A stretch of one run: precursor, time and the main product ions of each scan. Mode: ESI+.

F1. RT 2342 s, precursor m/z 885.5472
intense [33-100%]: 184.073,267.211,285.220,341.247,341.304,625.516 | moderate [8-33%]: 187.149,243.212,257.226,342.309

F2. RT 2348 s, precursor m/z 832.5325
intense [33-100%]: 341.359,519.537,531.552,573.564,642.593,691.724,814.680 | moderate [8-33%]: 545.546,647.687,654.603

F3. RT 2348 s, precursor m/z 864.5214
intense [33-100%]: 439.342 | moderate [8-33%]: 184.073,341.305,485.348,681.505 | faint [0-8%]: 99.044,151.112,173.081,310.310,395.316

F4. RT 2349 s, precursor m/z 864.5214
intense [33-100%]: 341.288,439.389,698.454 | moderate [8-33%]: 485.361,562.515,580.388,626.486,706.479,805.560,846.667

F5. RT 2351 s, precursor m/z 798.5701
intense [33-100%]: 184.039,739.676,780.723 | moderate [8-33%]: 657.673,779.850 | faint [0-8%]: 407.378,615.661,699.766,738.740,762.634

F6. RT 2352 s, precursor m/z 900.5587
intense [33-100%]: 601.662,782.759,815.746,840.713,864.734,882.589 | moderate [8-33%]: 526.601,715.744,837.698,883.654

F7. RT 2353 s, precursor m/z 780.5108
intense [33-100%]: 557.523,639.625,762.597 | moderate [8-33%]: 183.994,721.620 | faint [0-8%]: 339.393,597.661,680.559

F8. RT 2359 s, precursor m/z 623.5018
intense [33-100%]: 337.318,339.307 | moderate [8-33%]: 269.223,341.298,605.613 | faint [0-8%]: 359.255,393.441,525.538,549.568,567.486

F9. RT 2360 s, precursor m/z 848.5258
intense [33-100%]: 173.081,184.073 | moderate [8-33%]: 201.076,219.086,294.316,392.293,665.507 | faint [0-8%]: 99.044,155.010,341.304

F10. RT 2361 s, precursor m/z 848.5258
intense [33-100%]: 392.362,789.693 | moderate [8-33%]: 341.326,564.498,682.542,816.762,830.725 | faint [0-8%]: 439.516,546.533,610.467

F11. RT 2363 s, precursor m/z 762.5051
intense [33-100%]: 494.328,621.595,744.631 | moderate [8-33%]: 183.993,476.290,638.614,662.533,664.553,718.581,734.615

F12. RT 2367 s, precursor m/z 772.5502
intense [33-100%]: 183.986 | moderate [8-33%]: 713.589,754.664 | faint [0-8%]: 589.645,631.676

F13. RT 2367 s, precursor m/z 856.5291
intense [33-100%]: 184.073 | moderate [8-33%]: 341.305 | faint [0-8%]: 91.054,95.085,117.070,119.086,131.086,451.342,681.513

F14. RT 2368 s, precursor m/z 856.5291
intense [33-100%]: 341.360,671.673,820.722,822.744,838.744 | moderate [8-33%]: 425.465,451.552,697.744,715.594,804.704

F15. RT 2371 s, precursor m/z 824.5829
intense [33-100%]: 765.756,806.692 | moderate [8-33%]: 184.140,641.683,683.673 | faint [0-8%]: 639.724,684.672,764.669,792.684

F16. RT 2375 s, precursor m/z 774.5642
intense [33-100%]: 183.986,756.689 | moderate [8-33%]: 534.408,633.637,740.771 | faint [0-8%]: 184.988,516.439,520.627,563.482,738.630

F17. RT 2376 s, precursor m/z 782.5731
intense [33-100%]: 184.031,641.667,723.775,764.793 | moderate [8-33%]: 542.427 | faint [0-8%]: 597.610,599.729,640.771,722.826

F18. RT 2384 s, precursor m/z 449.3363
intense [33-100%]: 431.447 | moderate [8-33%]: 290.252,389.434,405.460,419.282,432.320,433.278 | faint [0-8%]: 277.285,313.375,351.425

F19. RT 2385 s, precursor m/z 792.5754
intense [33-100%]: 184.017,758.658,774.683 | faint [0-8%]: 651.642

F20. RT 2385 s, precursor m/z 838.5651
intense [33-100%]: 184.073 | moderate [8-33%]: 160.997,164.008,204.039,341.304,653.550,655.490,679.492,697.499,838.572

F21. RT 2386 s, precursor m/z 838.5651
intense [33-100%]: 653.678,779.642,795.624,820.651 | moderate [8-33%]: 341.319,697.570,715.629,778.576,796.626 | faint [0-8%]: 802.744

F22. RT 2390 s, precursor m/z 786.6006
intense [33-100%]: 183.993,645.614,768.646 | moderate [8-33%]: 601.655,627.546,728.556,769.577 | faint [0-8%]: 518.386,725.601,743.630

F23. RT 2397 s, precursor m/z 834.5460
intense [33-100%]: 521.539,649.609,693.663,816.787 | moderate [8-33%]: 341.419,533.547,575.577,644.616,747.731,775.759

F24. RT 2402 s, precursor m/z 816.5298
intense [33-100%]: 184.026,392.380,784.680,798.718 | moderate [8-33%]: 548.400,631.900,675.610,757.678,764.693,782.643

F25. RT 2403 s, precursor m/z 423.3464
intense [33-100%]: 165.049,279.285,293.203,307.233,321.238,391.392,405.396 | moderate [8-33%]: 265.168,335.301,373.413

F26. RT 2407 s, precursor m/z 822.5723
intense [33-100%]: 763.616,804.739 | moderate [8-33%]: 183.974,639.543,681.668,724.737,762.620,764.554,779.685 | faint [0-8%]: 790.580

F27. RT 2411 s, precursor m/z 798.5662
intense [33-100%]: 183.992,739.600,780.660 | moderate [8-33%]: 615.622,657.582,738.648 | faint [0-8%]: 392.329,407.364,754.687,762.583

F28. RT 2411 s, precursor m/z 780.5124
intense [33-100%]: 184.073 | moderate [8-33%]: 146.982,597.485 | faint [0-8%]: 575.503,639.498,721.478,780.518

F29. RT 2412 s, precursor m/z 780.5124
intense [33-100%]: 639.583,721.554,762.619 | moderate [8-33%]: 183.981,597.643 | faint [0-8%]: 512.287,540.427,557.512,744.598,746.706

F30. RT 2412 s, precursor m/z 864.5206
intense [33-100%]: 439.342 | moderate [8-33%]: 184.073,341.305,485.349,681.506 | faint [0-8%]: 95.085,99.044,173.081,310.311,395.315

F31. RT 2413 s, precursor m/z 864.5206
intense [33-100%]: 341.353,439.489,485.528,805.688 | moderate [8-33%]: 599.659,626.448,698.515,706.622,723.704,846.746

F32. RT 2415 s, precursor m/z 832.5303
intense [33-100%]: 647.654 | moderate [8-33%]: 479.547,519.619,642.601,691.703,773.709,800.728,814.692 | faint [0-8%]: 184.030,491.492

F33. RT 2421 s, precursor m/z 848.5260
intense [33-100%]: 173.081,184.073,665.508 | moderate [8-33%]: 219.086,294.315,392.292 | faint [0-8%]: 99.044,129.054,201.075,789.490

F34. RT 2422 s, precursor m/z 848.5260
intense [33-100%]: 392.357,789.625 | moderate [8-33%]: 184.031,294.311,564.497,610.537,682.528,830.657 | faint [0-8%]: 665.722,707.710

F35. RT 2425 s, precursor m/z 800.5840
intense [33-100%]: 682.539,782.652 | moderate [8-33%]: 183.996,641.638,659.727,764.722 | faint [0-8%]: 392.329,700.560,739.552,741.647

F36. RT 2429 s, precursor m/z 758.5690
intense [33-100%]: 184.003,740.694 | moderate [8-33%]: 617.518 | faint [0-8%]: 518.470,573.707,699.650

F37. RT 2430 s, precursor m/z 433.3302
intense [33-100%]: 85.029,127.031,141.034,275.094,289.164,293.184,307.230 | moderate [8-33%]: 99.060,321.006,415.459

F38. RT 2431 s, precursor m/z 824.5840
intense [33-100%]: 765.584,806.717 | moderate [8-33%]: 183.998,641.621,683.748 | faint [0-8%]: 701.638,726.722,781.729,788.717,792.804

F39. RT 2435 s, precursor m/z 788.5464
intense [33-100%]: 184.010,603.663,647.637,729.605,770.697 | moderate [8-33%]: 185.050,730.707 | faint [0-8%]: 548.516,664.689,756.770

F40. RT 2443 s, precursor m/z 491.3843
intense [33-100%]: 341.364,473.523,474.485,482.981 | moderate [8-33%]: 133.170,431.428,433.421,456.364,462.114,480.058

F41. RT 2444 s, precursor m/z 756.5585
intense [33-100%]: 183.998,615.606 | moderate [8-33%]: 516.364,697.601,738.641 | faint [0-8%]: 364.380,658.608,696.969,698.683,720.481

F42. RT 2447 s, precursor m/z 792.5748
intense [33-100%]: 774.728 | moderate [8-33%]: 184.039,651.691,758.749 | faint [0-8%]: 733.692

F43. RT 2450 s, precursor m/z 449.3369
intense [33-100%]: 389.392,431.428 | moderate [8-33%]: 309.372,390.715,403.474,405.183,407.077,417.458,432.449,433.303

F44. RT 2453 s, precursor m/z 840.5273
intense [33-100%]: 655.725,699.708,781.667,822.712 | moderate [8-33%]: 184.074,392.348,780.851,782.678,804.700,808.752

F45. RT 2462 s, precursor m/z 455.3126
intense [33-100%]: 455.309 | moderate [8-33%]: 315.271,329.228,437.396,438.438 | faint [0-8%]: 341.296,394.871,396.456,424.882,425.956

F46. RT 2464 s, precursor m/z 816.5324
intense [33-100%]: 184.066,392.378,675.563,798.651 | moderate [8-33%]: 407.399,757.557,764.710,780.807,782.746,784.644

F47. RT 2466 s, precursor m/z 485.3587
intense [33-100%]: 425.451,467.496 | moderate [8-33%]: 403.241,419.386,426.517,427.443,464.051,468.458 | faint [0-8%]: 142.955,322.292

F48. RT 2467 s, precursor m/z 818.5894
intense [33-100%]: 800.724 | moderate [8-33%]: 184.041,759.717,784.726 | faint [0-8%]: 633.689,677.683,775.650,782.761

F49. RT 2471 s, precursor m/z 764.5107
intense [33-100%]: 623.663 | moderate [8-33%]: 184.026,404.339,746.677 | faint [0-8%]: 267.248,339.328

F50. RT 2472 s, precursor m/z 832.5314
intense [33-100%]: 184.073 | moderate [8-33%]: 283.019,341.305,649.517 | faint [0-8%]: 146.982,264.268,284.024,550.488,647.500

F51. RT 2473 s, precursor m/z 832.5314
intense [33-100%]: 341.334,453.494,465.445,647.662,773.698,814.657 | moderate [8-33%]: 439.412,691.689,726.693,800.741

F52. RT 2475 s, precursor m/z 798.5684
intense [33-100%]: 739.640,780.663 | moderate [8-33%]: 184.010,558.461,615.626,657.600 | faint [0-8%]: 407.356,618.470,738.735,762.666

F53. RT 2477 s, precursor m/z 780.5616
intense [33-100%]: 183.994,639.603,721.604,762.654 | moderate [8-33%]: 512.322,517.540,540.413,597.571 | faint [0-8%]: 682.606,737.573

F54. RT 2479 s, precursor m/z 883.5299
intense [33-100%]: 184.073,311.237,313.274,367.262,615.496,623.505 | moderate [8-33%]: 269.227,293.226,385.271,739.492

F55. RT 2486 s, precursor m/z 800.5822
intense [33-100%]: 184.014,782.661 | moderate [8-33%]: 659.732,740.630,741.626 | faint [0-8%]: 392.400,617.656,641.629,739.805,764.701

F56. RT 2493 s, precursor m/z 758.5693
intense [33-100%]: 183.950 | moderate [8-33%]: 617.589,740.690 | faint [0-8%]: 573.558

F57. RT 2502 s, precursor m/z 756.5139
intense [33-100%]: 183.993,615.582,697.597,738.604 | moderate [8-33%]: 375.296,500.299,516.345,656.582,722.661 | faint [0-8%]: 364.326

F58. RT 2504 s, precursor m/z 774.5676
intense [33-100%]: 183.987,756.633 | moderate [8-33%]: 633.625,740.681 | faint [0-8%]: 337.302,339.346,340.237,414.379,534.446,738.607

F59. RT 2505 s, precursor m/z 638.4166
intense [33-100%]: 398.215 | moderate [8-33%]: 620.500 | faint [0-8%]: 244.121,342.138

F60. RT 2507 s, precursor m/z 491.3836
intense [33-100%]: 473.537,474.676 | moderate [8-33%]: 319.343,347.299,381.356,431.471,433.445,441.490,445.533,459.783

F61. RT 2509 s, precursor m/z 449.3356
intense [33-100%]: 417.419,431.414 | moderate [8-33%]: 299.204,389.310,397.250,413.500,432.524,433.206 | faint [0-8%]: 403.275,420.286

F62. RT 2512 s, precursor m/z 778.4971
intense [33-100%]: 637.641,690.538,735.600,760.709 | moderate [8-33%]: 183.997,655.576,678.597,719.612,742.674,761.630

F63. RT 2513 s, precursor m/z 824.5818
intense [33-100%]: 765.539,806.617 | moderate [8-33%]: 184.043,641.635 | faint [0-8%]: 792.578,824.572

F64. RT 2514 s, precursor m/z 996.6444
intense [33-100%]: 978.818 | moderate [8-33%]: 623.619,645.706,690.609,811.836,813.578,820.860,941.578,965.322,969.042

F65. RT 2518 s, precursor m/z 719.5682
intense [33-100%]: 465.365 | moderate [8-33%]: 183.997,701.635 | faint [0-8%]: 480.237

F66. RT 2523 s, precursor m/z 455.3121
intense [33-100%]: 315.190,329.240,437.293,438.366 | moderate [8-33%]: 301.325,316.189,341.424,355.965,395.242,447.066

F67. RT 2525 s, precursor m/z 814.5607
intense [33-100%]: 184.036,629.767,673.646,755.673,782.750,796.695 | moderate [8-33%]: 341.404,655.753,756.642,778.802

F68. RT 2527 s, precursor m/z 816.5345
intense [33-100%]: 184.012,392.373,675.735,798.649 | moderate [8-33%]: 425.360,626.490,644.673,656.509,757.601,784.670

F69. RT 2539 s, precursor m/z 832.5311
intense [33-100%]: 647.613,773.543,814.676 | moderate [8-33%]: 183.998,439.401,479.518,580.342,602.502,691.688,800.685

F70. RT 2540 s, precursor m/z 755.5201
intense [33-100%]: 337.356,681.693,737.666 | moderate [8-33%]: 184.062,339.368,392.366,614.654,663.724,696.577 | faint [0-8%]: 657.608

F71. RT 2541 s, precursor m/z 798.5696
intense [33-100%]: 184.009,739.688,780.647 | moderate [8-33%]: 558.475,657.647,762.678 | faint [0-8%]: 544.450,615.596,639.785,764.784

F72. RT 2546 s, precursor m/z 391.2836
intense [33-100%]: 148.979,279.168 | moderate [8-33%]: 71.028,113.047,166.988,261.203 | faint [0-8%]: 373.453

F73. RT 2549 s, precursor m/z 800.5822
intense [33-100%]: 183.991,782.662 | moderate [8-33%]: 641.607,659.593,764.657,766.766 | faint [0-8%]: 392.341,617.670,642.461,741.650

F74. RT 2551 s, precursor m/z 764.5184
intense [33-100%]: 623.615,746.676 | moderate [8-33%]: 184.007,375.325,390.429,401.328,404.323,472.474,541.524,664.519

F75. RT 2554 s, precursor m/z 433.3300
intense [33-100%]: 85.058,127.060,141.066,275.120,289.128 | moderate [8-33%]: 99.055,148.943,293.208,307.167 | faint [0-8%]: 415.434

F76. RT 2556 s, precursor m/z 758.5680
intense [33-100%]: 183.987 | moderate [8-33%]: 617.666,740.659 | faint [0-8%]: 367.290,573.582

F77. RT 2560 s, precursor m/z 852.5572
intense [33-100%]: 667.746,834.777 | moderate [8-33%]: 184.071,582.344,649.574,653.774,711.651,724.306,793.749,820.698

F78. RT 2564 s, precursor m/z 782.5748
intense [33-100%]: 183.983,641.582,764.702 | moderate [8-33%]: 542.455,723.625 | faint [0-8%]: 599.685,722.753,763.855

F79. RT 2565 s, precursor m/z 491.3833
intense [33-100%]: 473.403,474.316 | moderate [8-33%]: 209.072,341.416,375.423,392.456,433.427,435.346,480.186,483.473

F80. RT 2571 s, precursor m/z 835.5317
intense [33-100%]: 184.073 | moderate [8-33%]: 185.077,652.604 | faint [0-8%]: 275.160,346.402,394.032,482.390,626.209,650.526,652.487

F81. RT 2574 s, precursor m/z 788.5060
intense [33-100%]: 183.975,364.262,770.656 | moderate [8-33%]: 536.386,582.378,603.595,647.709,729.702 | faint [0-8%]: 266.228,596.522

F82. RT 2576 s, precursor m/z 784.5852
intense [33-100%]: 184.000,599.632,643.612,766.676 | moderate [8-33%]: 725.681 | faint [0-8%]: 185.086,341.393,544.435,764.838,767.662

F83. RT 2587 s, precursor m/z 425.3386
intense [33-100%]: 407.419,408.390 | moderate [8-33%]: 123.120,165.126,233.975,239.210,322.350,359.384,367.373,389.335

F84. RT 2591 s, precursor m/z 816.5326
intense [33-100%]: 184.030,392.353,798.719 | moderate [8-33%]: 474.580,492.555,654.726,675.791,757.747,782.813,784.838

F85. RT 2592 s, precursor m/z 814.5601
intense [33-100%]: 796.630 | moderate [8-33%]: 183.991,629.639,778.632,780.661 | faint [0-8%]: 390.303,594.394,673.642,755.659,782.539

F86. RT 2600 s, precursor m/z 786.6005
intense [33-100%]: 184.007,768.756 | moderate [8-33%]: 520.490,601.742,627.618,645.709 | faint [0-8%]: 522.498,688.654,743.717,769.701

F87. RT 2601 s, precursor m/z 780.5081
intense [33-100%]: 639.609,762.580 | moderate [8-33%]: 183.977,494.303,512.330,721.559 | faint [0-8%]: 597.582,662.511,682.673,744.693

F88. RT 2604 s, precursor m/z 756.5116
intense [33-100%]: 184.001 | moderate [8-33%]: 516.289,615.615,697.608,738.753 | faint [0-8%]: 480.544,573.629,599.667,696.898,720.526

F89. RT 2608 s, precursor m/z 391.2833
intense [33-100%]: 148.998,279.162 | moderate [8-33%]: 71.005,113.054,166.966,261.221 | faint [0-8%]: 373.402

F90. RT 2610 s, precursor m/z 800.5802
intense [33-100%]: 184.023,782.694 | moderate [8-33%]: 642.528,659.627 | faint [0-8%]: 739.968,740.723,741.644,764.722,781.707

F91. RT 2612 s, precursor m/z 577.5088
intense [33-100%]: 163.174,237.288,239.302,263.331,265.258,320.396,321.372,502.748,559.690,560.546

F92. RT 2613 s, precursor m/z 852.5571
intense [33-100%]: 184.073,765.444 | moderate [8-33%]: 437.205,509.205,596.223 | faint [0-8%]: 185.076,667.531

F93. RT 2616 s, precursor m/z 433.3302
intense [33-100%]: 127.078,141.038,275.115,289.148 | moderate [8-33%]: 85.043,99.060,148.987,293.204,307.235 | faint [0-8%]: 415.476

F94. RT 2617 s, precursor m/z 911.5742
intense [33-100%]: 651.733,893.762 | moderate [8-33%]: 650.747,728.719,851.853,852.955,879.537,892.865,894.730 | faint [0-8%]: 782.961

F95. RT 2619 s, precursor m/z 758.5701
intense [33-100%]: 183.988,617.591 | moderate [8-33%]: 740.627 | faint [0-8%]: 535.539

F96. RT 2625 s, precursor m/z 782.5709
intense [33-100%]: 183.988,544.377,641.584,764.636 | moderate [8-33%]: 723.622 | faint [0-8%]: 391.296,542.492,599.571,684.685

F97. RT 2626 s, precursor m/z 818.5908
intense [33-100%]: 646.701,800.669 | moderate [8-33%]: 184.046,633.773,677.662,718.622,784.749 | faint [0-8%]: 623.679,646.043,759.588

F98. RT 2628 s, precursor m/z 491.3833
intense [33-100%]: 417.656,459.494,473.527 | moderate [8-33%]: 234.287,361.382,377.356,391.466,433.486,446.503,474.428

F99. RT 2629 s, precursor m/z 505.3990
intense [33-100%]: 337.323,459.516,487.453 | moderate [8-33%]: 277.249,341.367,418.387,445.402,447.507,488.468,496.663

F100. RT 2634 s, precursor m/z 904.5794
intense [33-100%]: 287.030,605.715,719.553,846.759,886.716,887.744 | moderate [8-33%]: 625.691,732.079,844.594,845.718

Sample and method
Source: Papio anubis
Acquired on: LTQ Orbitrap Velos (Thermo Scientific)
Material: fetal cardiac tissue
Title: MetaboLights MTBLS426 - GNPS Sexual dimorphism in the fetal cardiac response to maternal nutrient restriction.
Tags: Papio anubis
Accession: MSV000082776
